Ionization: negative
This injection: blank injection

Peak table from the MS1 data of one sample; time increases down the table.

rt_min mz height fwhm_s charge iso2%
10.70 368.054 6.3e4 28 - -
10.73 149.987 1.6e5 131 - -
10.73 128.070 1.1e5 154 - -
10.73 278.014 9.2e4 34 - -
10.73 117.067 8.2e4 16 - -
10.73 116.981 5.5e4 14 - -
10.77 257.138 7.1e4 16 - -
10.77 240.999 7.0e4 38 - -
10.80 141.054 1.1e5 214 - -
10.80 104.034 6.3e4 34 - -
10.83 205.007 9.1e4 137 - -
10.83 139.075 6.7e4 40 - -
10.83 148.060 6.3e4 24 - -
10.83 253.011 6.0e4 70 - -
10.86 266.042 8.4e4 36 - -
10.86 343.032 8.0e4 126 - -
10.86 140.034 7.9e4 82 - -
10.86 241.143 6.6e4 14 - -
10.86 243.025 5.8e4 30 - -
10.86 120.971 5.6e4 10 - -
10.90 136.019 1.6e5 75 - -
10.90 208.035 1.4e5 78 - -
10.90 125.003 1.4e5 138 - -
10.90 125.023 1.0e5 104 - -
10.90 215.020 9.0e4 64 - -
10.90 330.027 8.4e4 48 - -
10.90 273.088 8.1e4 38 - -
10.90 166.050 7.9e4 118 - -
10.90 93.000 7.7e4 24 - -
10.90 178.024 7.2e4 56 - -
10.90 121.064 6.9e4 32 - -
10.90 185.028 6.8e4 22 - -
10.90 316.021 6.6e4 26 - -
10.90 79.955 4.5e4 16 - -
10.93 274.021 1.5e5 161 - -
10.93 124.993 1.3e5 52 - -
10.93 149.008 8.7e4 70 - -
10.93 169.909 7.5e4 98 - -
10.93 328.021 7.3e4 20 - -
10.93 88.047 6.9e4 24 - -
